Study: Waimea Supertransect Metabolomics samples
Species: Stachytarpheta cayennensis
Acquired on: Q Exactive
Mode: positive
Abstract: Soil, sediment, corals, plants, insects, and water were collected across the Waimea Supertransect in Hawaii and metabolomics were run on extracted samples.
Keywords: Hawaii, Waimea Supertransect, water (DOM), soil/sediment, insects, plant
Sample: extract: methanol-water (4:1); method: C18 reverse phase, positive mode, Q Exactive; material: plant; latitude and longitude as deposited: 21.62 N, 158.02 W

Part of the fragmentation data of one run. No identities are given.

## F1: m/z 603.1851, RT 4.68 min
147.044 <0.09>,
159.044 <0.21>,
173.023 <0.19>,
189.055 <0.20>,
191.070 <1.00>,
192.078 <0.30>,
205.050 <0.40>,
275.071 <0.10>,
305.081 <0.09>,
603.186 <0.14>

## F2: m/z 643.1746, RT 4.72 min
198.029 <0.17>,
199.037 <0.19>,
228.039 <0.15>,
229.047 <0.23>,
361.105 <0.28>,
403.079 <0.11>,
435.105 <0.41>,
537.150 <0.24>,
611.152 <1.00>,
643.176 <0.38>

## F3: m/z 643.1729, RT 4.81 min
198.030 <0.06>,
199.036 <0.04>,
228.039 <0.07>,
229.048 <0.05>,
361.104 <0.29>,
435.105 <0.41>,
537.151 <0.25>,
583.150 <0.04>,
611.152 <1.00>,
643.174 <0.25>

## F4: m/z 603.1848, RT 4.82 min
159.044 <0.16>,
173.023 <0.21>,
191.034 <0.09>,
191.070 <1.00>,
192.078 <0.36>,
205.049 <0.43>,
305.081 <0.13>,
333.076 <0.08>,
365.100 <0.08>,
603.182 <0.09>

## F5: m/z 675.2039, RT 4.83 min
198.029 <0.40>,
229.047 <0.88>,
245.078 <1.00>,
389.099 <0.38>,
403.079 <0.37>,
435.105 <0.42>,
597.173 <0.44>,
643.177 <0.43>,
657.192 <0.54>,
675.201 <0.66>

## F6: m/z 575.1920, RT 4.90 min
147.005 <0.08>,
159.044 <0.19>,
191.070 <1.00>,
247.076 <0.10>,
279.102 <0.12>,
305.080 <0.14>,
307.098 <0.09>,
397.128 <0.07>,
529.179 <0.15>,
575.192 <0.14>

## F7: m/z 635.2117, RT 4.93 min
159.043 <0.14>,
161.060 <0.20>,
189.055 <0.11>,
191.070 <1.00>,
205.049 <0.32>,
275.070 <0.14>,
305.081 <0.12>,
333.077 <0.17>,
351.086 <0.11>,
467.150 <0.12>

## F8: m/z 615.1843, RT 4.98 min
159.044 <0.12>,
167.106 <0.06>,
191.070 <0.27>,
361.104 <0.97>,
505.124 <0.08>,
537.151 <1.00>,
569.180 <0.40>,
583.156 <0.10>,
615.185 <0.07>

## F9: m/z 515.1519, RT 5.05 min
175.037 <0.20>,
189.054 <0.21>,
191.070 <0.58>,
197.021 <0.32>,
216.040 <0.26>,
245.078 <1.00>,
359.075 <0.22>,
451.101 <0.46>,
483.123 <0.83>,
498.150 <0.42>

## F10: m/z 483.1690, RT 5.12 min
198.028 <0.12>,
231.063 <0.14>,
244.071 <0.23>,
245.079 <0.15>,
275.089 <0.20>,
391.116 <0.23>,
419.110 <0.31>,
423.141 <0.19>,
451.136 <1.00>,
483.163 <0.29>

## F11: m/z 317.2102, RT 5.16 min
95.049 <0.17>,
107.086 <0.36>,
109.102 <0.64>,
119.086 <0.39>,
137.096 <0.72>,
151.075 <0.47>,
189.128 <0.23>,
203.070 <0.25>,
207.138 <0.24>,
317.210 <1.00>

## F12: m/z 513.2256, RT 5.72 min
90.977 <0.03>,
143.949 <0.03>,
146.949 <0.03>,
147.890 <0.03>,
203.923 <0.03>,
267.099 <1.00>,
269.115 <0.58>,
513.222 <0.11>

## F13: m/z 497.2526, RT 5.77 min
119.086 <0.04>,
159.044 <0.41>,
191.070 <1.00>,
497.253 <0.83>

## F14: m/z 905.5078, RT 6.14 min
405.136 <0.06>,
443.189 <0.05>,
487.212 <0.04>,
497.308 <0.04>,
605.244 <0.05>,
649.270 <0.18>,
659.362 <0.10>,
743.444 <0.04>,
861.484 <0.03>,
905.505 <1.00>

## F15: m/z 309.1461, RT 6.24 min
79.055 <0.05>,
90.977 <0.18>,
93.070 <0.06>,
107.086 <0.13>,
135.081 <0.07>,
145.101 <0.05>,
221.907 <0.08>,
309.145 <1.00>

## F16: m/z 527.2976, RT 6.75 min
79.055 <0.02>,
123.846 <0.02>,
145.020 <0.02>,
192.845 <0.02>,
195.783 <0.02>,
247.131 <0.22>,
292.697 <0.02>,
303.156 <0.19>,
527.298 <1.00>

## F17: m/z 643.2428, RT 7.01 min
441.193 <0.15>,
467.170 <0.08>,
468.178 <0.08>,
469.187 <0.08>,
481.147 <0.05>,
496.170 <0.17>,
555.224 <0.35>,
583.219 <1.00>,
615.244 <0.07>,
643.245 <0.78>

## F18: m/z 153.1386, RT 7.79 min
79.997 <0.02>,
89.002 <0.20>,
98.008 <0.08>,
100.014 <0.02>,
101.012 <0.04>,
112.018 <0.05>,
117.960 <0.07>,
135.970 <0.04>,
140.976 <0.02>,
153.139 <1.00>

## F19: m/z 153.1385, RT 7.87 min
88.005 <0.01>,
89.002 <0.18>,
98.008 <0.08>,
100.015 <0.02>,
101.012 <0.03>,
112.018 <0.05>,
117.960 <0.07>,
135.970 <0.03>,
140.976 <0.02>,
153.139 <1.00>

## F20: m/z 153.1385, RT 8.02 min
79.997 <0.02>,
89.002 <0.21>,
98.008 <0.10>,
100.015 <0.02>,
101.012 <0.04>,
112.018 <0.04>,
117.960 <0.07>,
135.970 <0.03>,
140.976 <0.02>,
153.139 <1.00>

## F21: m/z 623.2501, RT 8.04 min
271.061 <0.08>,
421.202 <0.05>,
449.198 <0.07>,
477.190 <0.04>,
489.191 <0.06>,
507.239 <0.04>,
535.234 <0.22>,
563.229 <0.64>,
595.257 <0.07>,
623.250 <1.00>

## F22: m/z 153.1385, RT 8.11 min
79.997 <0.01>,
88.005 <0.01>,
89.002 <0.17>,
98.008 <0.08>,
101.012 <0.03>,
112.018 <0.04>,
117.960 <0.06>,
135.970 <0.03>,
140.976 <0.02>,
153.139 <1.00>

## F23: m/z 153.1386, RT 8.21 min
79.997 <0.02>,
89.002 <0.20>,
98.008 <0.08>,
100.015 <0.01>,
101.012 <0.03>,
112.018 <0.05>,
117.960 <0.07>,
135.970 <0.03>,
140.976 <0.02>,
153.139 <1.00>

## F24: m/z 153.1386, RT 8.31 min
79.997 <0.01>,
89.002 <0.17>,
98.008 <0.07>,
100.015 <0.02>,
101.012 <0.03>,
112.018 <0.05>,
117.960 <0.06>,
135.970 <0.04>,
140.975 <0.02>,
153.139 <1.00>

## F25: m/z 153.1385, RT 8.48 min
79.997 <0.01>,
89.002 <0.15>,
98.008 <0.07>,
100.015 <0.01>,
101.012 <0.04>,
112.018 <0.05>,
117.960 <0.05>,
135.970 <0.03>,
140.975 <0.02>,
153.139 <1.00>

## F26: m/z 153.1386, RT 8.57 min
88.005 <0.01>,
89.002 <0.15>,
98.008 <0.07>,
100.014 <0.01>,
101.012 <0.03>,
112.018 <0.04>,
117.960 <0.05>,
135.970 <0.03>,
140.975 <0.01>,
153.139 <1.00>

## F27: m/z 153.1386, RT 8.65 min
79.997 <0.01>,
88.005 <0.01>,
89.002 <0.14>,
98.008 <0.07>,
101.012 <0.02>,
112.018 <0.04>,
117.960 <0.05>,
135.970 <0.03>,
140.976 <0.02>,
153.139 <1.00>

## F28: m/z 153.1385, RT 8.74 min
88.005 <0.01>,
89.002 <0.14>,
98.008 <0.05>,
100.014 <0.01>,
101.012 <0.02>,
112.018 <0.04>,
117.960 <0.05>,
135.970 <0.03>,
140.976 <0.02>,
153.139 <1.00>

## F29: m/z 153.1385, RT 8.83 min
79.997 <0.01>,
89.002 <0.13>,
98.008 <0.06>,
100.014 <0.01>,
101.011 <0.02>,
112.018 <0.04>,
117.960 <0.05>,
135.970 <0.02>,
140.975 <0.01>,
153.139 <1.00>

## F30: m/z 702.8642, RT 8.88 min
90.977 <0.36>,
158.964 <0.47>,
226.951 <1.00>,
294.940 <0.05>,
362.925 <0.23>,
430.912 <0.05>

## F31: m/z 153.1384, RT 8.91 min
88.005 <0.01>,
89.002 <0.12>,
98.008 <0.05>,
100.015 <0.01>,
101.011 <0.02>,
112.018 <0.03>,
117.960 <0.04>,
135.970 <0.02>,
140.975 <0.01>,
153.139 <1.00>

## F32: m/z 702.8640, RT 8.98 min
90.977 <0.37>,
158.964 <0.44>,
226.951 <1.00>,
362.926 <0.22>,
430.911 <0.08>

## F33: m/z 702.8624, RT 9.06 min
90.977 <0.31>,
158.964 <0.46>,
226.951 <1.00>,
294.939 <0.05>,
362.926 <0.19>,
430.913 <0.06>

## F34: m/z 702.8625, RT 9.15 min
90.977 <0.35>,
158.964 <0.43>,
226.951 <1.00>,
294.939 <0.07>,
362.926 <0.18>,
430.913 <0.05>

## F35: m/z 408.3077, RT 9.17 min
81.019 <0.94>,
94.027 <0.41>,
150.089 <0.15>,
164.105 <0.18>,
178.120 <0.21>,
192.136 <0.15>,
206.151 <0.18>,
221.175 <0.32>,
250.177 <1.00>,
266.173 <0.16>

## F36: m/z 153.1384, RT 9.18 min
89.002 <0.10>,
98.008 <0.05>,
100.015 <0.01>,
101.011 <0.02>,
112.018 <0.03>,
112.087 <0.01>,
117.960 <0.03>,
135.970 <0.02>,
140.975 <0.01>,
153.139 <1.00>

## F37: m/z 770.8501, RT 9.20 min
90.977 <0.29>,
158.964 <0.41>,
226.951 <1.00>,
362.925 <0.26>,
430.914 <0.12>

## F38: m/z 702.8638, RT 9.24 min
90.977 <0.33>,
158.964 <0.45>,
226.951 <1.00>,
294.938 <0.05>,
362.926 <0.22>,
430.912 <0.06>

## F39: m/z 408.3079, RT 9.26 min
81.019 <0.81>,
94.027 <0.31>,
150.089 <0.21>,
164.105 <0.19>,
178.120 <0.19>,
192.136 <0.13>,
206.151 <0.15>,
221.175 <0.33>,
250.177 <1.00>,
266.173 <0.19>

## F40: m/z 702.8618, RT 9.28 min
90.977 <0.36>,
158.964 <0.47>,
226.951 <1.00>,
294.938 <0.06>,
362.926 <0.19>,
430.913 <0.05>

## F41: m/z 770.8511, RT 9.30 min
90.977 <0.34>,
158.964 <0.50>,
226.951 <1.00>,
294.941 <0.06>,
362.926 <0.24>,
430.915 <0.10>

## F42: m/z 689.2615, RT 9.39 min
372.842 <0.02>,
579.261 <0.07>,
587.227 <0.04>,
598.216 <0.14>,
601.242 <0.23>,
602.249 <0.30>,
614.217 <0.03>,
629.237 <0.05>,
657.232 <0.15>,
689.258 <1.00>

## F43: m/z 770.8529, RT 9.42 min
90.977 <0.36>,
158.964 <0.41>,
226.951 <1.00>,
294.940 <0.04>,
362.926 <0.19>,
430.915 <0.13>

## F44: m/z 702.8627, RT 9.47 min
90.977 <0.37>,
158.964 <0.47>,
226.951 <1.00>,
294.938 <0.05>,
362.926 <0.21>,
430.915 <0.05>

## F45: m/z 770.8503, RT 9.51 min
90.977 <0.31>,
158.964 <0.42>,
226.951 <1.00>,
362.926 <0.23>,
430.913 <0.08>

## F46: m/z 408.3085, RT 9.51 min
81.019 <0.86>,
94.027 <0.31>,
150.089 <0.15>,
164.105 <0.15>,
178.120 <0.19>,
206.152 <0.10>,
221.175 <0.29>,
248.162 <0.11>,
250.178 <1.00>,
266.173 <0.17>

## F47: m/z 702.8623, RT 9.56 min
90.977 <0.33>,
158.964 <0.45>,
226.951 <1.00>,
294.938 <0.04>,
362.926 <0.21>,
430.914 <0.06>

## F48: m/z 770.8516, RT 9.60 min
90.977 <0.29>,
158.964 <0.38>,
226.951 <1.00>,
294.939 <0.04>,
362.926 <0.21>,
430.914 <0.10>

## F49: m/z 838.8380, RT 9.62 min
90.977 <0.26>,
158.964 <0.40>,
226.951 <1.00>,
294.938 <0.05>,
362.926 <0.26>,
430.914 <0.24>

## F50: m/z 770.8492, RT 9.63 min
90.977 <0.33>,
158.964 <0.44>,
226.951 <1.00>,
294.939 <0.05>,
362.926 <0.25>,
430.915 <0.13>

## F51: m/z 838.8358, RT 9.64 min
90.977 <0.24>,
158.964 <0.38>,
226.951 <1.00>,
294.938 <0.05>,
362.926 <0.23>,
430.913 <0.21>

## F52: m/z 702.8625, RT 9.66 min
90.977 <0.39>,
158.964 <0.49>,
226.951 <1.00>,
294.939 <0.06>,
362.926 <0.20>,
430.913 <0.06>

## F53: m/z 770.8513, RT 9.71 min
90.977 <0.30>,
158.964 <0.45>,
226.951 <1.00>,
294.938 <0.04>,
362.926 <0.22>,
430.914 <0.10>

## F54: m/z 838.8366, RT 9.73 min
90.977 <0.27>,
158.964 <0.35>,
226.951 <1.00>,
294.938 <0.04>,
362.926 <0.26>,
430.914 <0.22>,
498.901 <0.03>

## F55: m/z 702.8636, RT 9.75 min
90.977 <0.38>,
158.964 <0.43>,
226.951 <1.00>,
294.938 <0.05>,
362.926 <0.22>,
430.914 <0.05>

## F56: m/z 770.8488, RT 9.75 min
90.977 <0.34>,
158.964 <0.43>,
226.951 <1.00>,
294.939 <0.05>,
362.926 <0.23>,
430.914 <0.15>

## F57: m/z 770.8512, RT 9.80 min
90.977 <0.31>,
158.964 <0.40>,
226.951 <1.00>,
294.940 <0.04>,
362.926 <0.22>,
430.913 <0.11>

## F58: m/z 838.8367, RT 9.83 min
90.977 <0.24>,
158.964 <0.37>,
226.951 <1.00>,
294.938 <0.05>,
362.926 <0.28>,
430.914 <0.22>

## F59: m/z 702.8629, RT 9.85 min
90.977 <0.36>,
158.964 <0.45>,
226.951 <1.00>,
294.939 <0.05>,
362.926 <0.19>,
430.914 <0.06>

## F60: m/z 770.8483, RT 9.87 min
90.977 <0.33>,
158.964 <0.43>,
226.951 <1.00>,
294.938 <0.04>,
362.926 <0.23>,
430.914 <0.12>

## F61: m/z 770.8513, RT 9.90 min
90.977 <0.33>,
158.964 <0.44>,
226.951 <1.00>,
294.937 <0.03>,
362.926 <0.25>,
430.913 <0.10>

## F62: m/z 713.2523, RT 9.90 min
163.891 <0.03>,
220.953 <0.03>,
537.227 <0.05>,
569.256 <0.05>,
585.249 <0.16>,
607.229 <0.82>,
613.244 <0.14>,
627.254 <0.04>,
637.240 <0.07>,
645.268 <1.00>

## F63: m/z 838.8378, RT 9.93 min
90.977 <0.25>,
158.964 <0.38>,
226.951 <1.00>,
294.938 <0.06>,
362.926 <0.24>,
430.913 <0.23>

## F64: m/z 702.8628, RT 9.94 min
90.977 <0.37>,
158.964 <0.46>,
226.951 <1.00>,
294.939 <0.06>,
362.926 <0.21>,
430.913 <0.06>

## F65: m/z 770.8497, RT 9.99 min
90.977 <0.28>,
158.964 <0.43>,
226.951 <1.00>,
294.938 <0.04>,
362.926 <0.21>,
430.913 <0.13>

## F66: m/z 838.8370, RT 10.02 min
90.977 <0.26>,
158.964 <0.39>,
226.951 <1.00>,
294.938 <0.05>,
362.926 <0.25>,
430.914 <0.20>

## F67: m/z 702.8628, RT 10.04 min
90.977 <0.35>,
158.964 <0.45>,
226.951 <1.00>,
294.938 <0.04>,
362.926 <0.18>,
430.913 <0.05>

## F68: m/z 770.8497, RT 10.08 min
90.977 <0.30>,
158.964 <0.40>,
226.951 <1.00>,
294.940 <0.04>,
362.926 <0.23>,
430.914 <0.11>

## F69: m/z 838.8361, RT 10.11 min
90.977 <0.25>,
158.964 <0.35>,
226.951 <1.00>,
294.939 <0.05>,
362.926 <0.27>,
430.913 <0.19>

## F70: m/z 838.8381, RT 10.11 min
90.977 <0.25>,
158.964 <0.37>,
226.951 <1.00>,
294.938 <0.05>,
362.926 <0.26>,
430.914 <0.22>,
498.899 <0.04>

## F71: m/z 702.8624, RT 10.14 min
90.977 <0.36>,
158.964 <0.44>,
226.951 <1.00>,
294.938 <0.05>,
362.926 <0.20>,
430.913 <0.06>

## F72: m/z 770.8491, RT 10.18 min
90.977 <0.31>,
158.964 <0.42>,
226.951 <1.00>,
294.940 <0.04>,
362.926 <0.22>,
430.913 <0.11>

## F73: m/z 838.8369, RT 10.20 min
90.977 <0.24>,
158.964 <0.39>,
226.951 <1.00>,
294.939 <0.06>,
362.926 <0.26>,
430.913 <0.21>

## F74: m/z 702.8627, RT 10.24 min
90.977 <0.34>,
158.964 <0.44>,
226.951 <1.00>,
294.938 <0.05>,
362.926 <0.21>,
430.914 <0.06>

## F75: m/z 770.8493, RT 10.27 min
90.977 <0.31>,
158.964 <0.40>,
226.951 <1.00>,
294.937 <0.05>,
362.926 <0.24>,
430.914 <0.11>

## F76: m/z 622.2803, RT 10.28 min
475.213 <0.32>,
476.221 <0.09>,
477.228 <0.08>,
503.206 <0.17>,
535.232 <0.28>,
562.255 <0.14>,
563.265 <0.33>,
590.249 <0.08>,
607.253 <0.10>,
622.278 <1.00>

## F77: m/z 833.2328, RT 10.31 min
90.977 <0.11>,
158.964 <0.07>,
226.952 <0.03>,
619.233 <0.07>,
629.273 <1.00>,
651.254 <0.17>

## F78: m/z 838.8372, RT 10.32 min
90.977 <0.24>,
158.964 <0.35>,
226.951 <1.00>,
294.939 <0.06>,
362.926 <0.27>,
430.914 <0.23>,
498.899 <0.03>

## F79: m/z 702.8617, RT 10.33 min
90.977 <0.33>,
158.964 <0.46>,
226.951 <1.00>,
294.938 <0.05>,
362.926 <0.19>,
430.912 <0.06>

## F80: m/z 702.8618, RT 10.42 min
90.977 <0.36>,
158.964 <0.47>,
226.951 <1.00>,
294.938 <0.05>,
362.926 <0.21>,
430.914 <0.07>

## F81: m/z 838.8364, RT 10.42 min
90.977 <0.24>,
158.964 <0.38>,
226.951 <1.00>,
294.939 <0.05>,
362.926 <0.25>,
430.913 <0.22>

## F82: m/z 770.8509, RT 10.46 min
90.977 <0.33>,
158.964 <0.42>,
226.951 <1.00>,
294.938 <0.05>,
362.926 <0.20>,
430.914 <0.13>

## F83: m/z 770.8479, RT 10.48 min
90.977 <0.33>,
158.964 <0.44>,
226.951 <1.00>,
294.938 <0.04>,
362.926 <0.23>,
430.914 <0.12>

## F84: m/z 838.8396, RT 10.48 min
90.977 <0.28>,
158.964 <0.41>,
226.951 <1.00>,
294.939 <0.06>,
362.926 <0.27>,
430.913 <0.22>

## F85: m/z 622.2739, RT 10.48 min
475.212 <0.17>,
476.219 <0.07>,
503.208 <0.11>,
535.232 <0.19>,
561.252 <0.07>,
562.252 <0.28>,
563.265 <0.19>,
594.283 <0.13>,
607.251 <0.10>,
622.277 <1.00>

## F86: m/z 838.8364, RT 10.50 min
90.977 <0.27>,
158.964 <0.37>,
226.951 <1.00>,
294.938 <0.06>,
362.926 <0.25>,
430.913 <0.23>,
498.901 <0.04>

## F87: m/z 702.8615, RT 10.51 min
90.977 <0.39>,
158.964 <0.51>,
226.951 <1.00>,
294.938 <0.05>,
362.926 <0.21>,
430.915 <0.06>

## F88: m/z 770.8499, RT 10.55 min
90.977 <0.32>,
158.964 <0.43>,
226.951 <1.00>,
294.939 <0.05>,
362.926 <0.23>,
430.913 <0.11>

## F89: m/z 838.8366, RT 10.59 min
90.977 <0.26>,
158.964 <0.39>,
226.951 <1.00>,
294.938 <0.05>,
362.926 <0.26>,
430.913 <0.20>

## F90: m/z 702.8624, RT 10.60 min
90.977 <0.37>,
158.964 <0.47>,
226.951 <1.00>,
294.938 <0.04>,
362.926 <0.21>,
430.914 <0.07>

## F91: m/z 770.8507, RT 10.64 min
90.977 <0.31>,
158.964 <0.40>,
226.951 <1.00>,
294.939 <0.04>,
362.926 <0.20>,
430.913 <0.13>

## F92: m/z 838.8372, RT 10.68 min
90.977 <0.26>,
158.964 <0.39>,
226.951 <1.00>,
294.938 <0.04>,
362.926 <0.27>,
430.914 <0.21>,
498.900 <0.03>

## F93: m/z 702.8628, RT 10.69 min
90.977 <0.35>,
158.964 <0.47>,
226.951 <1.00>,
294.939 <0.05>,
362.926 <0.21>,
430.914 <0.06>

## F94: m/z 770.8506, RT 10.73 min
90.977 <0.33>,
158.964 <0.43>,
226.951 <1.00>,
294.938 <0.05>,
362.926 <0.23>,
430.913 <0.12>

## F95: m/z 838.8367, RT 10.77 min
90.977 <0.26>,
158.964 <0.40>,
226.951 <1.00>,
294.939 <0.06>,
362.926 <0.27>,
430.914 <0.23>

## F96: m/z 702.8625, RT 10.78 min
90.977 <0.32>,
158.964 <0.44>,
226.951 <1.00>,
294.939 <0.04>,
362.926 <0.19>,
430.914 <0.05>

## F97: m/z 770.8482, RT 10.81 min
90.977 <0.34>,
158.964 <0.39>,
226.951 <1.00>,
294.938 <0.04>,
362.926 <0.22>,
430.914 <0.12>

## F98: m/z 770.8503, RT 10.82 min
90.977 <0.29>,
158.964 <0.41>,
226.951 <1.00>,
294.940 <0.04>,
362.926 <0.23>,
430.913 <0.12>

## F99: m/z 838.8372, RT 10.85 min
90.977 <0.23>,
158.964 <0.40>,
226.951 <1.00>,
294.938 <0.05>,
362.926 <0.25>,
430.914 <0.20>,
498.901 <0.03>

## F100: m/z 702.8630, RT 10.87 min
90.977 <0.37>,
158.964 <0.46>,
226.951 <1.00>,
294.939 <0.05>,
362.926 <0.20>,
430.912 <0.06>
